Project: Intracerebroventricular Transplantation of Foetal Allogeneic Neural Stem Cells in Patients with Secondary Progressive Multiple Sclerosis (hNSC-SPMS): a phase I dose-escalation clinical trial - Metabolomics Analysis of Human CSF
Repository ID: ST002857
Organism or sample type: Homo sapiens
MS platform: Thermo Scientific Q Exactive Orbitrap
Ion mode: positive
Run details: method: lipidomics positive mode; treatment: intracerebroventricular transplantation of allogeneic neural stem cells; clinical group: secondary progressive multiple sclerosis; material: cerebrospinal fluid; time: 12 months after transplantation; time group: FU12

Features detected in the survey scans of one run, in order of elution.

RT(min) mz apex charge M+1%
1.19 208.0397 8.8e4 - -
1.19 290.0585 8.7e4 - -
1.19 200.0230 4.6e4 - -
1.19 377.1957 4.2e4 - -
1.19 743.2393 3.7e4 - -
1.19 199.0753 3.3e4 - -
1.19 307.0625 3.0e4 - -
1.21 252.0348 2.7e5 - -
1.21 266.9978 2.7e5 - -
1.21 152.0236 2.6e5 - -
1.21 266.0867 2.6e5 - -
1.21 284.0291 2.5e5 - -
1.21 267.0342 2.5e5 - -
1.21 415.0872 2.5e5 - -
1.21 194.0298 2.5e5 - -
1.21 230.9981 2.5e5 - -
1.21 208.0311 2.5e5 - -
1.21 287.0967 2.4e5 - -
1.21 140.0018 2.4e5 - -
1.21 153.0033 2.3e5 - -
1.21 192.0911 2.3e5 - -
1.21 288.0783 2.1e5 - -
1.21 303.0548 2.0e5 - -
1.21 170.0341 1.9e5 - -
1.21 192.9794 1.8e5 - -
1.21 254.0140 1.8e5 - -
1.21 253.0159 1.7e5 - -
1.21 133.0133 1.6e5 - -
1.21 177.1255 1.6e5 - -
1.21 253.9965 1.6e5 - -
1.21 270.0676 1.5e5 - -
1.21 193.0501 1.5e5 - -
1.21 268.0884 1.5e5 - -
1.21 308.0253 1.4e5 - -
1.21 433.0624 1.3e5 - -
1.21 449.0497 1.2e5 - -
1.21 171.0314 1.1e5 - -
1.21 487.0785 1.0e5 - -
1.21 345.1016 1.0e5 - -
1.21 422.1499 9.4e4 - -
1.21 134.6397 9.2e4 - -
1.21 396.0694 9.0e4 - -
1.21 265.0189 8.9e4 - -
1.21 203.0764 8.6e4 - -
1.21 345.0670 8.2e4 - -
1.21 438.6143 7.9e4 - -
1.21 247.0118 7.6e4 - -
1.21 291.0557 7.5e4 - -
1.21 273.0450 7.2e4 - -
1.21 273.0271 7.1e4 - -
1.21 235.1179 7.0e4 - -
1.21 374.0795 6.9e4 - -
1.21 291.0379 6.4e4 - -
1.21 176.9846 6.3e4 - -
1.21 253.1458 6.3e4 - -
1.21 178.4754 6.2e4 - -
1.21 286.0089 6.1e4 - -
1.21 344.0880 5.7e4 - -
1.21 597.2002 5.4e4 - -
1.21 234.0069 5.1e4 - -
1.21 267.9977 4.7e4 - -
1.21 140.9857 4.4e4 - -
1.21 254.1275 4.3e4 - -
1.21 295.1755 4.0e4 - -
1.21 612.1644 3.8e4 - -
1.21 338.3413 3.7e4 - -
1.23 373.0814 2.7e5 - -
1.23 361.0073 1.5e5 - -
1.23 473.0813 1.4e5 - -
1.23 382.0439 1.3e5 1 39
1.23 455.2533 1.2e5 - -
1.23 237.0790 8.3e4 - -
1.23 326.9648 6.8e4 - -
1.23 327.1467 6.8e4 - -
1.23 489.0581 6.2e4 - -
1.23 596.2022 6.2e4 - -
1.23 397.2007 5.9e4 - -
1.23 421.0637 4.6e4 - -
1.23 128.1071 4.5e4 - -
1.23 447.1646 4.5e4 - -
1.23 154.0974 3.9e4 - -
1.23 327.0948 3.9e4 - -
1.23 333.0848 3.9e4 - -
1.23 146.1175 3.8e4 - -
1.23 144.0324 3.6e4 - -
1.23 186.0857 3.6e4 - -
1.23 163.0634 3.4e4 - -
1.25 373.2944 2.2e5 - -
1.25 397.2924 1.3e5 - -
1.25 431.3475 1.1e5 - -
1.25 558.1713 5.5e4 - -
1.25 358.3029 4.8e4 - -
1.25 413.2659 4.0e4 - -
1.27 390.3209 1.2e5 - -
1.27 671.2175 4.1e4 - -
1.27 184.0567 3.2e4 - -
1.29 185.0821 1.8e5 - -
1.29 173.1285 5.9e4 - -
1.29 330.0085 4.0e4 - -
1.29 262.1496 3.7e4 - -
1.29 203.0932 3.0e4 - -
1.29 198.9889 2.7e4 - -
1.31 389.0155 6.5e4 - -
1.31 335.1252 6.4e4 - -
1.31 461.2891 4.7e4 - -
1.31 286.9964 3.9e4 - -
1.31 202.0559 3.5e4 - -
1.31 431.0036 3.2e4 - -
1.31 249.1846 3.1e4 - -
1.31 155.1177 2.9e4 - -
1.31 143.0357 2.2e4 - -
1.33 301.1406 5.0e4 - -
1.33 521.1361 3.9e4 - -
1.33 156.1019 2.7e4 - -
1.36 322.9896 5.2e4 - -
1.36 342.0713 5.1e4 - -
1.36 221.0869 4.4e4 - -
1.36 274.2739 3.8e4 - -
1.36 346.1259 3.7e4 - -
1.36 187.1440 3.5e4 - -
1.36 160.0454 3.3e4 - -
1.36 260.0802 3.2e4 - -
1.36 390.0168 2.9e4 - -
1.36 471.0185 2.8e4 - -
1.36 157.0971 2.2e4 - -
1.38 241.0858 1.9e5 - -
1.38 244.1030 9.5e4 - -
1.38 486.0945 9.2e4 - -
1.38 496.3393 8.5e4 - -
1.38 367.0700 6.9e4 - -
1.38 411.0093 6.3e4 - -
1.38 202.1286 4.3e4 - -
1.38 179.0763 4.3e4 - -
1.38 269.2473 3.5e4 - -
1.38 183.0114 2.9e4 - -
1.38 449.0782 2.7e4 - -
1.38 201.0970 2.7e4 - -
1.40 279.1590 6.5e4 - -
1.40 286.0783 3.3e4 - -
1.40 331.0040 3.2e4 - -
1.40 281.9519 3.1e4 - -
1.40 468.3892 2.5e4 - -
1.42 279.1478 3.4e4 - -
1.44 447.0989 1.7e5 - -
1.44 539.1279 9.1e4 - -
1.44 305.1092 3.2e4 - -
1.44 328.0905 3.1e4 - -
1.44 162.0665 2.4e4 - -
1.46 561.1100 2.1e5 1 52
1.46 521.1179 1.9e5 - -
1.46 556.1541 1.8e5 - -
1.46 597.1805 1.3e5 - -
1.46 487.0926 1.3e5 1 44
1.46 522.1181 1.2e5 - -
1.46 669.2206 1.0e5 1 56
1.46 577.0837 1.0e5 - -
1.46 465.1096 6.9e4 - -
1.46 503.0657 5.0e4 - -
1.46 243.1189 3.8e4 - -
1.46 209.0810 3.8e4 - -
1.46 290.2687 3.7e4 - -
1.46 503.1067 3.2e4 - -
1.46 198.2045 3.2e4 - -
1.46 437.1676 2.7e4 - -
1.46 225.1959 2.6e4 - -
1.46 527.3192 2.3e4 - -
1.48 618.1003 2.0e5 - -
1.48 385.2432 1.9e5 - -
1.48 422.1328 1.9e5 - -
1.48 303.2526 1.4e5 - -
1.48 303.0773 6.4e4 - -
1.48 568.1912 6.0e4 1 44
1.48 467.2618 4.0e4 - -
1.48 474.2679 3.6e4 - -
1.48 418.2217 3.2e4 - -
1.48 449.0491 3.0e4 - -
1.50 377.2150 5.3e4 - -
1.52 339.2889 1.1e5 - -
1.52 263.1337 8.9e4 - -
1.52 419.2617 6.5e4 - -
1.52 265.1680 4.6e4 - -
1.52 167.1542 3.5e4 - -
1.54 253.0161 2.4e5 - -
1.54 270.0680 2.0e5 - -
1.54 546.1212 1.8e5 - -
1.54 254.0141 1.8e5 - -
1.54 632.1527 1.5e5 - -
1.54 418.1248 1.4e5 - -
1.54 547.1191 1.4e5 - -
1.54 271.0655 1.3e5 - -
1.54 194.0704 1.3e5 - -
1.54 290.0584 1.3e5 - -
1.54 147.0624 1.2e5 - -
1.54 159.0327 1.1e5 - -
1.54 633.1511 1.1e5 - -
1.54 327.0561 1.0e5 - -
1.54 265.2521 9.4e4 - -
1.54 358.0491 8.9e4 - -
1.54 273.0447 8.3e4 - -
1.54 333.0848 6.5e4 - -
